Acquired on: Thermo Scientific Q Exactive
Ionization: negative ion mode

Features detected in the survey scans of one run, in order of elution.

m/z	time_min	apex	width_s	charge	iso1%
976.270	4.57	2.6e5	18	1	52
974.273	4.57	1.7e5	20	-	-
888.293	4.57	1.6e5	14	-	-
106.041	4.57	1.0e5	5	-	-
87.045	4.57	3.7e5	3	-	-
152.035	4.57	1.1e5	25	-	-
405.898	4.58	8.2e5	6	-	-
85.999	4.58	6.8e5	46	-	-
73.029	4.59	7.2e5	70	-	-
141.017	4.59	4.6e5	60	-	-
975.277	4.59	1.1e5	20	-	-
85.029	4.59	1.1e5	46	-	-
405.913	4.62	6.1e5	2	2	51
425.198	4.62	1.1e5	16	-	-
144.045	4.63	3.3e5	2	1	11
401.153	4.63	4.1e5	19	1	25
75.008	4.63	2.3e5	5	-	-
480.117	4.63	2.0e5	18	-	-
127.076	4.64	3.6e5	4	-	-
71.013	4.64	3.1e5	28	-	-
406.439	4.65	2.0e5	3	1	28
112.985	4.65	1.0e5	29	-	-
127.076	4.67	3.7e5	3	-	-
101.024	4.67	3.4e5	52	-	-
96.970	4.67	2.8e5	3	-	-
101.061	4.68	4.6e5	95	-	-
143.107	4.68	4.2e5	6	-	-
87.045	4.68	3.4e5	6	-	-
83.025	4.70	2.4e5	18	-	-
134.894	4.73	2.1e5	82	-	-
143.107	4.74	3.8e5	89	-	-
87.045	4.74	3.4e5	106	-	-
127.076	4.74	3.3e5	23	-	-
115.040	4.74	2.2e5	127	-	-
531.123	4.75	2.9e5	24	-	-
584.126	4.75	1.1e5	20	1	41
332.059	4.77	1.5e5	37	-	-
533.120	4.77	2.8e5	24	-	-
405.914	4.78	1.8e5	1	-	-
405.899	4.80	2.4e5	4	1	27
586.124	4.80	1.4e5	23	-	-
135.045	4.82	2.8e5	69	-	-
405.906	4.83	2.2e5	2	-	-
406.436	4.84	1.3e5	2	1	27
105.989	4.84	1.2e5	108	-	-
405.899	4.87	1.2e5	3	1	27
226.004	5.04	1.2e5	141	-	-
222.010	5.15	1.8e5	142	-	-
224.007	5.19	2.4e5	143	-	-
116.004	5.24	3.2e5	143	-	-
148.040	5.27	3.2e5	100	-	-
118.001	5.27	2.1e5	145	-	-
169.007	5.64	1.8e5	147	-	-
153.981	6.31	1.3e5	59	-	-
151.059	6.56	1.6e5	82	-	-
127.076	6.60	3.7e5	14	-	-
138.056	6.63	3.3e5	81	-	-
206.040	6.64	4.9e5	80	-	-
122.061	6.69	2.2e5	79	-	-
169.070	6.69	5.1e5	83	-	-
166.051	6.74	5.3e5	87	-	-
205.046	6.78	1.2e5	70	-	-
331.149	6.98	3.6e5	15	1	24
330.156	6.98	2.0e5	15	-	-
236.105	6.99	3.0e5	14	-	-
221.154	6.99	2.0e5	14	-	-
692.004	7.04	1.1e5	15	-	-
659.331	7.05	1.0e5	14	-	-
149.024	7.07	1.2e5	21	-	-
183.060	7.09	1.4e5	58	-	-
481.322	7.10	1.2e5	28	-	-
659.996	7.10	1.1e5	8	-	-
136.051	7.11	1.1e5	66	-	-
118.041	7.12	1.3e5	63	-	-
515.326	7.12	1.3e5	25	-	-
294.601	7.16	2.1e5	4	-	-
286.604	7.17	2.9e5	4	2	31
348.177	7.17	1.7e5	4	2	69
265.075	7.17	1.6e5	9	-	-
267.090	7.17	1.1e5	8	-	-
328.162	7.17	3.8e5	4	2	48
461.249	7.17	3.2e5	3	2	56
241.030	7.17	2.4e5	7	-	-
243.046	7.17	1.4e5	9	-	-
289.616	7.17	1.3e5	3	-	-
117.019	7.18	3.8e5	4	-	-
341.170	7.18	3.0e5	3	2	50
83.025	7.18	2.9e5	11	-	-
208.986	7.18	2.4e5	20	-	-
335.152	7.18	1.9e5	4	2	40
122.976	7.18	3.8e5	6	-	-
406.167	7.18	3.1e5	5	-	-
343.149	7.18	2.2e5	3	-	-
580.360	7.18	2.2e5	3	-	-
498.262	7.18	1.9e5	4	-	-
446.201	7.18	1.6e5	3	-	-
327.154	7.18	1.2e5	4	-	-
339.145	7.18	1.1e5	4	-	-
349.167	7.18	1.1e5	2	-	-
544.317	7.19	5.9e5	4	1	30
604.317	7.19	4.1e5	4	1	43
626.346	7.19	3.0e5	3	1	44
576.286	7.19	2.6e5	4	1	35
189.004	7.19	2.3e5	3	-	-
460.216	7.19	1.9e5	3	-	-
528.285	7.19	1.9e5	4	-	-
467.155	7.19	1.8e5	3	-	-
490.264	7.19	1.7e5	3	-	-
314.081	7.19	1.7e5	3	-	-
923.503	7.19	1.7e5	4	1	63
466.293	7.19	1.5e5	3	-	-
99.009	7.19	1.1e5	16	-	-
200.050	7.19	1.1e5	7	-	-
885.549	7.19	1.1e5	3	-	-
206.082	7.19	1.1e5	5	-	-
357.207	7.19	1.1e5	2	-	-
464.247	7.19	1.0e5	3	-	-
476.278	7.19	7.4e5	4	1	28
433.236	7.19	5.5e5	4	1	24
410.200	7.19	4.5e5	3	1	23
528.308	7.19	4.2e5	4	1	32
544.267	7.19	4.1e5	4	1	38
317.160	7.19	3.6e5	3	-	-
336.159	7.19	3.3e5	4	2	40
488.247	7.19	2.7e5	2	1	37
329.170	7.19	2.1e5	3	2	40
597.305	7.19	2.0e5	4	1	37
697.356	7.19	2.0e5	2	-	-
161.009	7.19	1.8e5	4	-	-
513.911	7.19	1.7e5	3	-	-
436.244	7.19	1.6e5	4	-	-
514.662	7.19	1.4e5	3	-	-
252.054	7.19	1.4e5	3	-	-
529.911	7.19	1.4e5	3	-	-
327.181	7.19	1.4e5	4	-	-
645.303	7.19	1.4e5	4	-	-
448.216	7.19	1.2e5	4	-	-
557.911	7.19	1.2e5	3	-	-
226.012	7.19	1.1e5	4	-	-
577.857	7.19	1.0e5	2	-	-
568.267	7.20	6.2e5	4	1	35
478.294	7.20	5.6e5	4	1	28
508.340	7.20	4.8e5	5	1	30
457.236	7.20	4.2e5	4	1	25
643.288	7.20	3.1e5	4	-	-
319.176	7.20	2.2e5	6	-	-
481.236	7.20	2.0e5	4	-	-
504.309	7.20	1.9e5	5	-	-
462.232	7.20	1.7e5	3	-	-
201.055	7.20	1.4e5	8	-	-
171.056	7.20	1.3e5	4	-	-
572.348	7.20	1.3e5	5	-	-
313.238	7.20	1.2e5	3	-	-
271.041	7.20	1.2e5	5	-	-
435.252	7.20	3.5e5	4	-	-
260.104	7.20	2.2e5	5	-	-
496.268	7.20	2.2e5	4	-	-
438.262	7.20	1.4e5	4	-	-
460.246	7.20	1.2e5	5	-	-
596.291	7.20	1.1e5	5	-	-
218.034	7.21	2.8e5	52	-	-
398.104	7.21	1.4e5	4	-	-
506.324	7.21	1.3e5	4	-	-
305.160	7.22	3.9e5	4	-	-
226.996	7.22	3.0e5	12	-	-
228.993	7.22	1.1e5	11	-	-
198.034	7.22	1.0e5	4	-	-
409.236	7.22	3.2e5	5	-	-
142.998	7.22	2.5e5	8	-	-
134.894	7.22	1.8e5	8	-	-
622.997	7.22	1.3e5	31	-	-
595.289	7.23	2.5e5	6	-	-
220.031	7.23	1.4e5	19	-	-
224.165	7.23	1.3e5	12	-	-
571.991	7.23	1.1e5	4	-	-
208.934	7.23	2.1e5	16	-	-
100.004	7.25	1.9e5	16	-	-
96.970	7.25	1.3e5	18	-	-
571.288	7.26	1.4e5	5	-	-
578.326	7.26	1.2e5	3	-	-
285.126	7.28	1.7e5	8	-	-
598.492	7.30	1.5e5	46	-	-
330.919	7.30	1.1e5	25	-	-
141.029	7.32	1.2e5	10	-	-
531.282	7.34	1.1e5	6	-	-
231.077	7.35	2.1e5	7	-	-
142.918	7.35	1.1e5	12	-	-
140.922	7.35	1.1e5	12	-	-
123.048	7.35	1.1e5	55	-	-
530.279	7.37	3.6e5	7	-	-
676.333	7.39	1.7e5	8	-	-
625.992	7.39	1.3e5	22	-	-
140.923	7.39	1.1e5	6	-	-
70.927	7.39	1.1e5	6	-	-
661.275	7.40	1.1e5	6	-	-
597.494	7.41	1.7e5	46	-	-
728.670	7.41	1.1e5	6	-	-
677.664	7.43	1.8e5	11	-	-
140.922	7.44	1.2e5	6	-	-
70.926	7.44	1.2e5	5	-	-
142.917	7.44	1.2e5	5	-	-
178.051	7.44	3.3e5	8	-	-
534.991	7.44	1.0e5	8	-	-
162.839	7.45	3.0e5	2	-	-
160.842	7.45	2.9e5	9	-	-
234.048	7.47	1.3e5	27	-	-
479.991	7.47	2.4e5	30	-	-
873.340	7.48	1.6e5	5	-	-
872.674	7.48	1.6e5	35	-	-
141.029	7.50	1.3e5	13	-	-
143.027	7.50	1.2e5	11	-	-
70.965	7.50	1.2e5	11	-	-
172.098	7.50	1.4e5	8	-	-
144.030	7.51	1.0e5	48	-	-
498.263	7.53	3.1e5	7	-	-
543.492	7.53	2.1e5	46	-	-
500.260	7.53	1.2e5	6	-	-
263.628	7.53	1.2e5	7	-	-
799.341	7.53	1.1e5	4	-	-
108.029	7.54	1.5e5	45	-	-
528.263	7.54	1.4e5	7	-	-
835.009	7.54	1.3e5	12	-	-
462.286	7.54	1.2e5	6	-	-
281.036	7.55	4.0e5	23	1	13
659.331	7.55	2.4e5	17	-	-
158.082	7.55	1.9e5	15	-	-
499.266	7.55	1.1e5	6	-	-
697.995	7.56	2.1e5	25	-	-
596.495	7.56	1.8e5	47	-	-
642.995	7.56	1.7e5	25	-	-
497.991	7.56	1.5e5	3	-	-
499.988	7.56	1.2e5	5	-	-
945.342	7.56	1.0e5	6	-	-
464.301	7.57	6.0e5	7	-	-
500.278	7.58	3.9e5	6	1	40
678.996	7.58	1.4e5	2	-	-
70.965	7.58	1.2e5	5	-	-
624.994	7.58	1.2e5	25	-	-
390.986	7.58	1.1e5	17	-	-
465.304	7.58	1.8e5	6	-	-
141.030	7.58	1.2e5	5	-	-
143.028	7.58	1.2e5	4	-	-
691.338	7.58	1.0e5	31	-	-
696.996	7.58	1.0e5	27	-	-
642.329	7.59	2.1e5	26	-	-
326.111	7.59	1.3e5	24	-	-
519.320	7.60	1.4e5	16	-	-
675.001	7.61	1.2e5	3	-	-
624.661	7.61	1.1e5	2	-	-
162.839	7.61	5.6e5	1	-	-
160.842	7.61	5.2e5	1	-	-
944.011	7.62	2.1e5	30	1	55
782.339	7.62	1.7e5	24	-	-
516.990	7.62	3.4e5	45	-	-
768.665	7.62	1.2e5	4	-	-
243.062	7.64	2.0e5	23	-	-
800.007	7.64	1.1e5	28	-	-
661.327	7.64	1.3e5	9	-	-
870.676	7.65	1.0e5	36	-	-
275.481	7.65	3.7e5	45	-	-
459.993	7.65	1.8e5	29	-	-
137.986	7.65	1.3e5	24	-	-
143.970	7.65	1.1e5	48	-	-
542.493	7.66	2.1e5	46	-	-
246.991	7.66	1.1e5	7	-	-
463.987	7.67	8.2e5	45	-	-
497.659	7.67	6.8e5	41	-	-
196.973	7.67	1.4e5	45	-	-
381.487	7.68	6.6e5	46	-	-
695.998	7.68	5.8e5	42	-	-
837.007	7.68	2.9e5	41	-	-
519.986	7.68	2.8e5	36	-	-
570.992	7.68	2.1e5	10	-	-
659.997	7.68	1.9e5	14	-	-
606.327	7.68	1.5e5	28	-	-
660.662	7.68	1.5e5	5	-	-
694.999	7.68	1.5e5	13	-	-
586.663	7.68	1.3e5	17	-	-
445.321	7.69	4.9e5	41	-	-
438.484	7.69	3.6e5	46	-	-
836.008	7.69	4.0e5	39	-	-
352.989	7.69	3.5e5	46	-	-
277.478	7.69	2.8e5	45	-	-
553.991	7.69	2.4e5	21	-	-
835.342	7.69	1.9e5	27	-	-
554.656	7.69	1.8e5	24	-	-
498.657	7.69	1.5e5	16	-	-
516.657	7.70	4.5e5	36	-	-
487.493	7.70	3.1e5	46	-	-
784.337	7.70	2.6e5	38	-	-
641.663	7.70	2.3e5	25	-	-
458.995	7.70	1.8e5	47	-	-
333.477	7.70	1.7e5	45	-	-
607.658	7.70	1.3e5	24	-	-
693.668	7.70	1.2e5	6	-	-
925.676	7.70	1.1e5	15	-	-
926.343	7.70	1.0e5	12	-	-
585.997	7.70	1.0e5	28	-	-
834.011	7.70	1.0e5	20	-	-
461.990	7.70	7.2e5	46	-	-
160.842	7.70	5.4e5	1	-	-
162.839	7.70	5.4e5	1	-	-
405.992	7.70	2.1e5	45	-	-
587.994	7.70	1.8e5	24	-	-
391.652	7.71	1.3e5	15	-	-
696.330	7.71	1.3e5	4	-	-
875.336	7.71	1.1e5	7	-	-
622.664	7.71	1.2e5	11	-	-
428.985	7.72	3.3e5	43	-	-
131.035	7.73	1.1e5	56	-	-
515.992	7.73	7.8e5	46	-	-
428.319	7.73	4.4e5	41	-	-
766.004	7.73	2.1e5	2	-	-
146.028	7.73	2.0e5	8	-	-
623.330	7.73	1.5e5	11	-	-
249.977	7.73	1.4e5	33	-	-
834.676	7.73	1.2e5	11	-	-
589.991	7.73	1.0e5	10	-	-
499.656	7.74	7.2e5	42	-	-
252.973	7.74	4.6e5	46	-	-
304.978	7.74	2.3e5	35	-	-
70.965	7.74	1.5e5	18	-	-
658.665	7.75	1.9e5	9	-	-
433.492	7.75	1.7e5	32	-	-
196.063	7.75	1.0e5	25	-	-
552.659	7.75	4.0e5	40	-	-
98.025	7.75	3.5e5	13	-	-
425.657	7.75	2.3e5	34	-	-
176.952	7.75	1.3e5	44	-	-
571.991	7.75	1.1e5	41	-	-
444.656	7.76	4.6e5	36	1	11
604.996	7.76	1.5e5	13	-	-
835.509	7.77	1.0e5	21	-	-
143.027	7.77	1.5e5	18	-	-
141.029	7.77	1.4e5	19	-	-
768.000	7.77	1.2e5	16	-	-
72.963	7.77	1.1e5	20	-	-
594.498	7.77	1.1e5	6	-	-
783.005	7.78	3.0e5	37	1	45
463.654	7.78	2.5e5	35	-	-
639.666	7.78	1.3e5	3	-	-
141.973	7.78	1.2e5	46	-	-
533.659	7.78	1.0e5	10	-	-
695.332	7.78	7.3e5	42	-	-
160.842	7.78	4.4e5	1	-	-
162.839	7.78	3.9e5	2	-	-
838.671	7.78	3.1e5	38	-	-
326.487	7.78	2.7e5	46	-	-
481.988	7.78	2.7e5	34	-	-
496.327	7.78	2.3e5	37	-	-
731.999	7.78	2.1e5	6	-	-
765.337	7.78	2.0e5	14	-	-
544.490	7.78	1.9e5	15	-	-
730.667	7.78	1.9e5	18	-	-
386.480	7.78	1.8e5	34	-	-
837.506	7.78	1.8e5	13	-	-
643.660	7.78	1.3e5	13	-	-
781.674	7.78	1.3e5	29	-	-
305.067	7.78	1.3e5	24	-	-
555.321	7.78	1.1e5	21	-	-
305.977	7.79	7.2e5	46	-	-
694.667	7.79	6.9e5	41	-	-
434.490	7.79	3.6e5	45	-	-
513.995	7.79	3.0e5	46	-	-
840.002	7.79	2.8e5	40	-	-
550.662	7.79	2.4e5	18	-	-
406.990	7.79	2.3e5	38	-	-
413.980	7.79	2.0e5	45	-	-
307.974	7.79	2.0e5	42	-	-
479.325	7.79	1.8e5	29	-	-
731.333	7.79	1.8e5	14	-	-
729.336	7.79	1.5e5	20	-	-
447.984	7.79	1.4e5	29	-	-
408.987	7.79	7.6e5	46	-	-
353.987	7.79	7.3e5	45	-	-
427.653	7.79	5.2e5	43	-	-
697.329	7.79	3.9e5	37	-	-
500.987	7.79	3.8e5	42	-	-
836.674	7.79	3.5e5	8	-	-
692.669	7.79	3.3e5	36	-	-
783.671	7.79	3.0e5	18	-	-
501.653	7.79	2.7e5	15	-	-
274.483	7.79	2.5e5	45	-	-
409.320	7.79	2.2e5	26	-	-
462.323	7.79	2.1e5	27	-	-
605.662	7.79	1.9e5	16	-	-
412.981	7.79	1.8e5	44	-	-
767.335	7.79	1.5e5	8	-	-
142.919	7.79	1.1e5	4	-	-
841.999	7.79	1.0e5	3	-	-
518.654	7.80	2.3e5	10	3	96
408.654	7.80	2.2e5	17	-	-
838.504	7.80	1.8e5	22	-	-
430.316	7.80	1.2e5	2	-	-
517.989	7.80	6.0e5	45	-	-
491.488	7.80	4.7e5	45	-	-
445.987	7.80	4.4e5	41	-	-
446.653	7.80	3.8e5	38	-	-
380.489	7.80	3.2e5	46	-	-
623.996	7.80	2.3e5	23	-	-
